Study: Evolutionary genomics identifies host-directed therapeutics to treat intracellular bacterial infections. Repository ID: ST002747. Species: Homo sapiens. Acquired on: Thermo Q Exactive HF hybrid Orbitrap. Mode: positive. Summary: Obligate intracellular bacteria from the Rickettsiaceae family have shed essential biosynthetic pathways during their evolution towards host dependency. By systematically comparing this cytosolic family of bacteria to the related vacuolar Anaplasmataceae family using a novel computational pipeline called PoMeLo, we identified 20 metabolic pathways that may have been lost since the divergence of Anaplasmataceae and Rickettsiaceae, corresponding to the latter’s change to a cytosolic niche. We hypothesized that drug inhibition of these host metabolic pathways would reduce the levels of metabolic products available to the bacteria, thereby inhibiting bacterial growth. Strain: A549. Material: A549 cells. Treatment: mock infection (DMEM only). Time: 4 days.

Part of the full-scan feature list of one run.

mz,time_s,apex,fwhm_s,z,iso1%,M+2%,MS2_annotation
664.527,280,3.3e7,4,1,43,11,PC O-28:0; C36H74NO7P [M+H]+
1448.069,282,1.2e7,3,1,79,44,
738.507,282,5.1e7,4,1,47,14,
786.527,282,1.3e7,12,-,-,-,
808.574,283,2.2e7,6,1,33,-,
1512.098,283,2.3e7,12,1,90,47,
759.562,283,1.9e7,12,1,14,-,
756.553,284,8.5e8,12,1,47,12,PC 34:3; C42H78NO8P [M+H]+
688.491,284,4.1e7,5,1,43,-,
768.553,285,2.2e7,5,1,43,16,
792.575,286,4.0e7,6,1,52,-,
688.527,286,2.6e7,7,1,41,-,
904.590,286,2.4e7,6,1,53,-,
339.289,286,1.7e7,6,1,23,-,C21H39O3+
775.548,286,1.2e7,6,-,-,-,
690.543,287,8.4e7,8,1,44,10,PC O-30:1; C38H76NO7P [M+H]+
744.554,287,1.7e8,4,1,44,12,C41H79NO8P+
740.558,287,1.3e7,7,1,52,25,PC O-34:4; C42H78NO7P [M+H]+
718.538,287,2.8e8,4,1,43,11,
636.496,287,2.4e7,3,1,36,8,
1474.084,288,1.5e7,4,1,89,40,
714.506,288,2.1e7,4,1,49,8,
878.575,289,4.9e7,5,1,51,15,PI 36:3; C45H81O13P [M+NH4]+
601.519,290,1.4e7,5,1,53,-,
1433.104,290,1.2e7,4,1,106,48,
703.575,291,3.1e9,6,1,44,11,
1406.141,292,1.4e8,4,1,89,41,
1485.135,292,1.2e7,6,1,81,42,
1447.118,292,1.2e7,4,1,87,48,
1459.120,292,3.0e7,6,1,89,47,
1409.102,294,4.5e7,2,1,91,45,
301.794,294,1.5e7,5,-,-,-,
806.569,294,1.8e8,4,1,55,-,PC 38:6; C46H80NO8P [M+H]+
764.559,294,2.8e7,4,1,50,-,C44H78NO7P [M+H]+
887.564,294,1.4e7,3,1,52,19,
1512.099,295,2.2e7,4,1,84,-,
764.522,295,1.8e7,5,1,59,-,
718.536,295,2.3e7,5,1,37,10,
708.544,295,2.8e8,5,-,-,-,
1462.083,295,4.4e7,4,1,85,-,
854.575,295,2.0e7,4,1,29,10,
836.543,295,2.0e7,3,1,67,20,PS 40:6; C46H78NO10P [M+H]+
1412.068,296,3.0e8,3,1,84,38,
1538.115,296,1.9e7,3,1,112,-,
706.538,297,2.6e9,5,1,43,-,
709.547,297,5.2e7,5,1,14,-,
1488.099,297,5.1e7,3,1,102,43,
1422.090,297,1.8e7,3,1,89,46,
1450.085,297,1.4e7,3,1,89,51,
1438.084,297,9.5e7,3,1,86,42,
782.569,297,4.0e8,4,1,48,14,
832.585,297,1.7e8,3,1,53,15,PC 40:7; C48H82NO8P [M+H]+
716.558,297,1.2e8,5,1,42,10,
770.569,297,4.4e7,5,1,57,13,C43H81NO8P+
738.646,297,4.0e7,4,1,47,11,
790.574,297,2.6e7,3,1,49,-,PC O-38:7; C46H80NO7P [M+H]+
714.543,297,2.3e7,5,1,40,-,
740.558,297,1.3e7,4,1,55,-,PC O-34:4; C42H78NO7P [M+H]+
702.543,297,1.2e7,3,1,28,-,C39H77NO7P+
690.543,298,9.9e7,2,1,41,10,PC O-30:1; C38H76NO7P [M+H]+
729.591,298,7.0e7,2,1,51,12,C41H81N2O6P [M+H]+
808.581,298,5.0e7,7,1,50,14,
742.574,298,4.8e7,3,1,43,-,PC O-34:3; C42H80NO7P [M+H]+
678.544,298,3.7e7,2,1,44,9,PC O-29:0; C37H76NO7P [M+H]+
792.588,298,2.5e7,3,1,39,-,PC O-38:6; C46H82NO7P [M+H]+
746.561,298,1.6e7,3,-,-,-,
766.575,299,7.4e7,3,1,59,16,
301.789,299,1.3e7,4,-,-,-,
732.554,299,4.0e9,6,1,44,11,
904.591,300,9.1e7,6,1,52,17,
1464.100,300,5.7e8,3,1,92,47,
1498.122,300,1.3e7,3,1,100,44,
627.535,301,1.4e7,7,-,-,-,
301.793,302,1.9e7,10,-,-,-,
1494.069,302,1.6e7,3,1,115,70,
762.528,303,9.4e7,4,1,50,-,PS 34:1; C40H76NO10P [M+H]+
1514.116,303,4.6e7,4,1,92,-,
782.569,303,4.1e8,3,1,52,14,
705.591,304,1.6e8,4,1,41,10,SM 34:0;O2; C39H81N2O6P [M+H]+
1540.131,304,3.6e7,3,1,95,-,
764.528,304,1.8e7,6,1,41,-,
766.558,304,1.7e7,4,1,44,-,
812.543,305,3.3e7,4,1,41,-,
1490.115,306,1.8e8,8,1,91,43,
722.512,307,3.5e7,5,1,48,-,
1493.125,307,2.9e7,8,-,-,-,
721.557,309,1.6e7,4,-,-,-,
1520.084,309,1.3e7,8,1,102,91,
808.585,309,1.5e8,7,1,53,-,
790.575,309,3.0e7,3,1,57,-,
700.572,309,2.1e7,4,1,45,15,HexCer 34:1;O2; C40H77NO8 [M+H]+
704.558,309,2.3e7,4,1,37,-,PC O-31:1; C39H78NO7P [M+H]+
790.539,309,2.0e7,5,1,52,12,
1566.146,309,1.2e7,5,1,105,-,
748.528,310,1.4e7,5,1,58,20,
740.559,310,3.1e7,4,1,52,-,C42H78NO7P [M+H]+
758.569,311,2.9e9,6,1,47,13,
1516.131,311,2.2e8,4,1,89,43,
717.591,311,1.7e7,5,1,54,20,SM 35:1;O2; C40H81N2O6P [M+H]+
1546.098,311,1.3e7,4,1,77,79,
1448.086,312,1.9e7,5,1,95,44,
788.543,312,7.6e7,7,1,44,-,PS 36:2; C42H78NO10P [M+H]+
770.568,312,3.0e7,5,1,54,-,C43H81NO8P+
816.590,312,2.4e7,5,1,66,-,PC O-40:8; C48H82NO7P [M+H]+
690.507,312,8.5e7,5,1,45,11,
1542.147,313,6.6e7,6,1,91,52,
690.543,313,1.5e8,4,1,44,-,PC O-30:1; C38H76NO7P [M+H]+
1498.083,314,1.6e7,4,1,73,-,
730.574,314,1.4e7,6,1,44,-,C41H81NO7P+
784.585,314,1.1e9,12,1,49,14,
740.523,314,1.7e8,4,1,43,13,C41H75NO8P+
720.554,314,1.2e8,4,1,45,12,PC 31:0; C39H78NO8P [M+H]+
1524.107,314,1.4e7,7,-,-,-,
792.590,315,1.9e8,4,1,53,16,PC O-38:6; C46H82NO7P [M+H]+
1568.162,315,2.5e7,4,1,85,46,
301.791,315,1.3e7,4,-,-,-,
1475.110,316,1.3e7,7,-,-,-,
1525.110,316,1.3e7,9,-,-,-,
716.523,316,1.6e8,10,1,43,10,C39H75NO8P+
834.600,316,5.5e7,11,1,51,16,PC 40:6; C48H84NO8P [M+H]+
796.584,316,3.1e7,6,1,47,14,C45H83NO8P+
1500.134,316,1.8e7,9,1,93,-,
881.594,316,1.7e7,5,1,33,-,
1450.122,317,1.5e7,5,1,118,47,
629.550,317,1.3e7,6,1,54,17,
692.559,318,5.0e8,4,1,41,10,
818.605,318,8.0e7,5,1,52,19,PC O-40:7; C48H84NO7P [M+H]+
906.606,318,6.1e7,6,1,53,17,PI 38:3; C47H85O13P [M+NH4]+
880.591,318,3.1e7,5,-,-,-,PI 36:2; C45H83O13P [M+NH4]+
753.613,318,1.7e8,5,1,43,12,
766.538,319,2.2e8,6,1,49,13,C43H77NO8P+
746.569,320,5.0e8,5,1,46,11,
766.574,320,2.5e8,5,1,47,-,PC O-36:5; C44H80NO7P [M+H]+
1504.143,320,1.7e7,8,1,83,-,
860.616,320,2.3e7,5,1,54,16,
1530.154,320,1.6e7,8,1,82,-,
776.545,320,1.4e7,7,1,50,-,PS 35:1; C41H78NO10P [M+H]+
748.527,321,2.7e8,4,1,46,13,
1476.136,321,2.2e7,8,1,87,44,
1532.102,321,1.2e7,3,1,83,-,
792.590,322,1.4e8,5,1,54,-,PC O-38:6; C46H82NO7P [M+H]+
716.559,323,4.8e8,4,1,46,-,PC O-32:2; C40H78NO7P [M+H]+
698.512,323,8.1e7,4,1,41,11,
1436.140,323,3.5e7,4,1,75,35,
814.559,323,3.2e7,6,1,49,14,
1434.127,323,2.5e7,4,1,94,-,
1502.151,323,3.3e7,4,1,83,-,
772.585,324,2.2e8,7,1,51,13,C43H83NO8P+
774.543,324,4.7e7,4,1,52,-,C45H77NO7P+
1486.158,324,2.5e7,6,1,93,53,
810.600,325,2.2e8,15,1,54,15,PC 38:4; C46H84NO8P [M+H]+
742.538,325,4.9e7,11,1,39,9,C41H77NO8P+
1552.168,325,1.2e7,5,1,92,-,
768.590,325,7.7e8,5,1,48,14,
629.550,326,6.3e7,5,1,49,12,
889.580,326,4.9e7,6,1,61,18,
906.607,326,3.0e8,5,1,53,17,PI 38:3; C47H85O13P [M+NH4]+
742.574,326,1.6e8,15,1,48,-,PC O-34:3; C42H80NO7P [M+H]+
794.606,328,4.2e8,5,1,52,15,PC O-38:5; C46H84NO7P [M+H]+
1512.173,328,2.6e7,4,1,94,56,
718.575,329,2.0e9,5,1,45,11,
1436.142,329,8.8e7,3,1,88,40,C80H161N2O14P2+
820.621,329,1.9e7,5,1,61,-,PC O-40:6; C48H86NO7P [M+H]+
1462.158,330,3.3e7,5,1,91,46,
1502.153,330,3.2e7,4,1,99,-,
798.600,330,2.6e7,8,1,52,15,C45H85NO8P+
674.512,331,5.6e7,4,1,37,12,
706.574,331,1.9e7,5,1,49,12,PC O-31:0; C39H80NO7P [M+H]+
731.606,331,1.1e8,4,1,52,12,SM 36:1;O2; C41H83N2O6P [M+H]+
1442.095,331,3.3e7,2,1,89,42,
834.601,331,4.6e7,4,1,57,-,PC 40:6; C48H84NO8P [M+H]+
1528.168,331,2.0e7,5,1,93,-,
301.792,331,1.4e7,5,-,-,-,
744.590,332,5.8e8,10,1,47,12,
1448.047,332,4.6e7,4,1,111,47,
1452.138,332,2.1e7,3,1,104,53,
1508.103,332,1.8e7,3,1,85,-,
704.559,332,1.3e7,5,1,51,-,PC O-31:1; C39H78NO7P [M+H]+
724.528,332,6.7e8,5,1,48,12,
1518.147,333,1.9e7,3,1,89,-,
1478.152,333,3.7e7,4,1,90,51,
1458.089,333,6.6e7,4,1,94,45,
734.569,334,1.9e9,4,1,45,12,
1468.129,334,9.4e7,4,1,90,42,
836.616,334,3.2e7,7,1,56,16,
756.590,334,1.9e7,4,1,39,-,C43H83NO7P+
1544.162,334,1.6e7,5,1,120,-,
882.606,334,1.3e7,5,1,62,16,PI 36:1; C45H85O13P [M+NH4]+
1484.105,335,4.2e7,3,1,103,47,
1504.168,335,2.1e7,5,1,83,44,
750.543,335,1.4e8,4,1,51,12,
770.605,335,8.1e7,5,1,49,11,
730.575,335,1.7e7,4,-,-,-,C41H81NO7P+
1494.147,336,1.2e8,3,1,88,46,
1510.120,336,2.9e7,3,1,98,51,
706.574,336,1.3e7,5,1,56,15,PC O-31:0; C39H80NO7P [M+H]+
301.789,338,1.5e7,5,-,-,-,
760.585,338,4.0e9,7,1,47,13,
1520.163,338,4.2e8,5,1,93,47,
1550.133,339,2.9e7,5,1,101,50,
790.559,339,1.0e8,13,1,52,-,
301.790,341,1.7e7,5,-,-,-,
1546.179,342,1.8e8,4,1,92,47,
810.601,342,1.3e8,4,1,49,-,PC 38:4; C46H84NO8P [M+H]+
700.528,342,2.9e7,6,1,40,-,
712.528,343,1.4e7,4,1,39,-,
786.601,344,2.9e9,8,1,50,14,PC 36:2; C44H84NO8P [M+H]+
742.539,344,4.1e7,5,1,50,-,
836.616,344,3.8e7,8,1,54,-,
792.556,344,3.1e7,5,1,46,-,
1572.194,344,1.5e8,5,1,96,50,
1530.186,345,1.6e7,7,1,100,44,
744.591,345,9.4e7,5,1,45,12,
538.520,345,5.9e7,4,1,37,7,Cer 34:1;O2; C34H67NO3 [M+H]+
520.509,345,3.5e7,5,1,34,8,Cer 34:1;O2; C34H67NO3 [M+H-H2O]+
862.632,345,1.3e7,8,1,55,-,PC 42:6; C50H88NO8P [M+H]+
1557.203,345,1.8e7,6,1,47,18,
1537.138,346,1.4e7,5,1,68,-,
748.586,347,8.2e7,5,1,40,9,PC 33:0; C41H82NO8P [M+H]+
1556.199,347,2.0e7,7,-,-,-,
692.523,347,1.6e7,5,1,53,16,PE 32:0; C37H74NO8P [M+H]+
818.608,347,3.1e7,4,1,50,-,C48H84NO7P [M+H]+
758.606,347,3.0e7,9,1,46,-,C43H85NO7P+
750.544,348,1.3e8,4,1,49,-,
908.622,348,2.1e7,6,1,54,16,PI 38:2; C47H87O13P [M+NH4]+
776.560,348,1.9e7,8,1,61,-,C45H79NO7P+
1554.168,348,1.4e7,6,1,100,-,
1536.132,348,1.3e7,6,-,-,-,
768.591,348,1.5e8,4,1,49,-,PC O-36:4; C44H82NO7P [M+H]+
301.792,349,1.2e7,5,-,-,-,
812.616,349,4.7e8,6,1,53,15,PC 38:3; C46H86NO8P [M+H]+
732.590,349,4.0e7,11,1,43,-,PC O-33:1; C41H82NO7P [M+H]+
726.544,349,6.4e7,6,1,47,12,
816.575,349,2.3e7,8,1,47,-,PS 38:2; C44H82NO10P [M+H]+
1504.137,350,2.9e7,4,1,92,52,
1436.064,350,2.4e7,3,1,76,34,
718.539,351,4.2e8,5,1,44,11,
794.606,351,8.3e7,6,1,55,-,PC O-38:5; C46H84NO7P [M+H]+
738.544,351,1.7e7,5,1,47,17,
1530.157,351,1.6e7,4,1,87,-,
577.519,351,1.5e7,5,1,45,11,C37H69O4+
774.601,351,1.6e8,13,1,50,13,
798.597,351,1.4e7,4,1,68,-,
718.575,352,3.7e8,5,1,47,-,
1486.085,352,3.6e7,4,1,97,40,
1554.147,353,1.7e7,4,1,99,69,
820.621,353,4.5e7,5,1,58,-,PC O-40:6; C48H86NO7P [M+H]+
768.554,354,7.7e8,5,1,47,13,
770.605,354,4.2e8,9,1,50,-,
1536.100,354,6.2e7,4,1,92,45,
1530.181,354,1.2e7,3,-,-,-,
1512.103,354,4.6e7,4,1,85,34,
1539.148,354,1.5e7,4,-,-,-,
934.638,354,1.4e7,5,1,52,21,PI 40:3; C49H89O13P [M+NH4]+
1541.209,356,1.2e7,8,-,-,-,
744.554,356,2.5e8,7,1,46,-,C41H79NO8P+
1488.144,356,2.7e7,2,1,103,-,
744.590,356,7.5e8,5,1,48,-,
796.621,356,1.8e8,7,1,52,14,
822.636,356,2.3e7,6,1,61,10,PC O-40:5; C48H88NO7P [M+H]+
836.616,356,1.6e7,5,1,60,-,
794.569,356,1.6e7,7,-,-,-,
537.535,356,1.5e7,6,1,34,-,
1464.174,357,4.4e7,4,1,93,-,
1514.186,357,1.3e7,6,1,109,-,
1440.174,358,3.5e7,4,1,100,48,
720.590,358,1.3e9,5,1,45,11,
794.606,358,1.2e8,5,1,53,-,C46H85NO7P+
1490.190,358,3.2e7,4,1,87,-,
1532.199,359,1.2e7,8,1,97,54,
1466.188,359,6.3e7,5,1,82,45,
842.590,359,1.4e7,5,1,44,16,
776.558,361,6.7e7,5,1,49,-,C45H79NO7P+
1516.205,361,2.2e7,10,1,105,-,
1558.215,361,1.3e7,7,1,92,53,
800.616,361,7.2e7,10,1,52,14,C45H87NO8P+
1409.052,361,1.2e7,4,1,92,49,
726.544,361,2.5e8,5,1,47,-,
663.454,362,8.7e7,4,1,44,14,
680.481,362,7.9e7,5,1,49,13,
764.574,362,4.1e7,5,1,52,16,
750.559,362,3.8e7,5,1,55,-,
1492.205,362,1.2e8,5,1,100,49,
1472.143,362,3.7e7,5,1,102,51,
1491.162,362,1.4e7,4,-,-,-,
746.606,363,2.4e9,7,1,48,12,
756.554,363,1.7e7,5,1,48,-,
301.792,363,1.5e7,5,-,-,-,
1498.158,363,1.9e7,5,1,94,57,
1518.220,365,6.1e7,5,1,94,47,
1542.221,365,1.9e7,6,1,106,-,
796.621,366,2.8e8,5,1,50,-,
784.621,366,2.2e7,6,1,54,-,C45H87NO7P+
772.621,366,1.1e9,6,1,49,13,PC O-36:2; C44H86NO7P [M+H]+
822.637,366,6.3e7,5,1,52,13,PC O-40:5; C48H88NO7P [M+H]+
732.591,366,1.2e7,5,1,48,-,PC O-33:1; C41H82NO7P [M+H]+
1544.234,366,3.5e7,5,1,86,47,
1568.236,366,1.5e7,5,1,105,55,
794.569,368,2.0e7,5,1,55,-,C45H81NO8P+
1474.159,368,1.8e7,4,1,83,43,
848.653,368,1.4e7,5,1,59,-,PC O-42:6; C50H90NO7P [M+H]+
782.606,368,1.3e7,5,1,50,-,
865.651,368,1.2e7,10,-,-,-,
759.608,368,1.2e7,5,-,-,-,
826.632,369,2.0e7,7,1,47,13,
702.544,370,4.0e8,6,1,43,10,
812.616,370,3.1e8,5,1,52,-,PC 38:3; C46H86NO8P [M+H]+
734.606,370,5.2e7,5,1,47,11,PC O-33:0; C41H84NO7P [M+H]+
1404.080,370,2.0e7,4,1,88,39,
864.648,370,1.8e7,11,-,-,-,PC 42:5; C50H90NO8P [M+H]+
838.632,370,7.6e7,14,1,55,18,
1454.095,370,2.8e7,4,1,92,47,
732.554,370,2.4e7,6,1,49,14,
798.637,371,1.2e8,7,1,49,12,PC O-38:3; C46H88NO7P [M+H]+
785.654,372,8.4e7,5,1,46,14,SM 40:2;O2; C45H89N2O6P [M+H]+
1504.108,372,1.6e7,4,1,106,52,
752.559,372,3.7e8,5,1,48,13,
759.639,372,4.8e7,5,1,30,-,SM 38:1;O2; C43H87N2O6P [M+H]+
1514.152,373,1.8e7,5,1,101,-,
770.569,373,3.9e7,13,1,55,-,C43H80NO8P [M+H]+
778.574,373,2.1e7,5,1,45,17,
1490.152,373,1.2e7,6,1,94,-,
762.601,374,6.3e8,4,1,48,13,
728.559,374,1.2e8,7,1,47,12,
1540.166,374,1.8e7,4,1,110,-,
820.622,374,1.6e7,5,1,69,-,C48H86NO7P [M+H]+
1524.188,374,1.3e7,6,1,98,51,
1560.231,375,1.4e7,5,1,91,47,
1550.210,375,4.2e7,4,1,101,47,
758.606,375,3.8e7,6,1,39,-,C43H85NO7P+
784.621,375,1.8e7,5,-,-,-,C45H87NO7P+
1516.166,376,1.6e7,10,1,96,-,
811.669,377,1.6e8,6,1,53,15,SM 42:3;O2; C47H91N2O6P [M+H]+
788.617,377,3.0e9,7,-,-,-,
1542.179,378,1.2e7,8,-,-,-,
789.620,378,1.5e9,7,1,28,6,
1576.226,378,1.5e8,6,1,102,-,
788.550,379,1.6e7,7,1,52,-,
1558.178,381,2.8e7,4,1,102,48,
584.525,382,3.0e7,5,1,41,9,DG 32:1; C35H66O5 [M+NH4]+
796.585,382,1.9e7,6,1,61,-,C45H83NO8P+
740.559,382,1.7e7,5,1,48,-,
770.570,382,3.4e8,5,1,48,13,C43H81NO8P+
1540.131,382,1.8e7,4,1,98,55,
1584.194,382,1.4e7,5,1,97,-,
814.632,383,7.2e8,9,1,52,15,PC 38:2; C46H88NO8P [M+H]+
760.622,383,8.9e7,5,1,49,12,PC O-35:1; C43H86NO7P [M+H]+
844.607,383,2.7e7,10,1,54,17,PS 40:2; C46H86NO10P [M+H]+
798.637,384,2.8e8,5,1,53,15,PC O-38:3; C46H88NO7P [M+H]+
524.540,384,2.8e7,4,1,39,8,
818.591,384,1.4e7,14,-,-,-,PS 38:1; C44H84NO10P [M+H]+
772.622,384,8.1e7,5,1,46,14,PC O-36:2; C44H86NO7P [M+H]+
776.616,385,2.5e7,6,-,-,-,PC 35:0; C43H86NO8P [M+H]+
720.554,386,2.9e7,5,1,42,12,
660.556,386,2.4e7,6,1,45,10,DG 38:5; C41H70O5 [M+NH4]+
824.652,386,7.6e7,7,1,49,13,PC O-40:4; C48H90NO7P [M+H]+
778.575,387,4.3e7,5,1,51,-,
811.669,387,1.9e8,6,1,56,16,SM 42:3;O2; C47H91N2O6P [M+H]+
610.541,387,7.3e7,9,1,43,10,
822.636,387,3.6e7,11,1,56,-,PC O-40:5; C48H88NO7P [M+H]+
566.551,387,1.5e7,5,1,44,9,Cer 36:1;O2; C36H71NO3 [M+H]+
796.622,388,1.9e8,5,1,52,-,
840.648,389,1.4e8,10,1,55,16,
785.654,389,3.9e7,5,-,-,-,SM 40:2;O2; C45H89N2O6P [M+H]+
786.638,389,3.4e7,9,1,47,-,
754.575,389,9.6e7,6,1,50,-,
746.570,390,6.2e8,5,1,48,12,
1492.132,390,6.2e7,4,1,94,46,
1500.137,390,1.6e7,5,1,107,54,
716.559,390,1.2e7,6,-,-,-,
799.670,391,1.5e8,5,-,-,-,SM 41:2;O2; C46H91N2O6P [M+H]+
802.632,391,4.7e7,13,1,48,-,PC 37:1; C45H88NO8P [M+H]+
801.677,391,2.2e7,5,1,24,4,
605.550,391,1.9e7,5,-,-,-,C39H73O4+
746.605,392,8.4e7,5,1,47,-,
800.673,392,7.9e7,5,-,-,-,
831.695,392,1.6e7,4,1,49,-,C47H96N2O7P+
773.655,392,1.3e7,2,1,59,17,C44H89N2O6P [M+H]+
848.653,392,1.6e7,5,-,-,-,PC O-42:6; C50H90NO7P [M+H]+
798.637,393,2.5e8,5,1,41,-,PC O-38:3; C46H88NO7P [M+H]+
772.587,393,4.0e7,14,-,-,-,C43H83NO8P+
866.664,393,3.2e7,12,1,56,17,
822.600,394,1.4e7,6,1,58,18,
636.557,394,1.9e7,7,-,-,-,DG 36:3; C39H70O5 [M+NH4]+
1265.846,395,1.5e7,5,1,69,-,
1544.237,395,1.7e7,4,1,90,-,
772.622,396,6.3e8,6,1,50,-,PC O-36:2; C44H86NO7P [M+H]+
773.590,396,1.9e7,14,-,-,-,
1520.237,397,2.7e7,4,1,99,-,
748.622,398,7.1e8,5,1,47,12,
828.648,398,2.2e7,7,-,-,-,C47H91NO8P+
1496.237,398,1.5e7,4,1,95,55,C84H173N2O14P2+
799.671,399,1.7e7,5,-,-,-,C46H91N2O6P [M+H]+
1522.249,399,2.1e7,6,1,82,42,
780.590,400,2.8e7,12,1,54,-,
803.665,400,2.8e7,5,1,53,16,
754.575,401,1.7e8,5,1,50,-,
565.567,401,4.4e7,6,1,41,8,
666.688,401,1.5e7,6,1,54,13,
652.672,401,1.4e7,6,1,45,10,
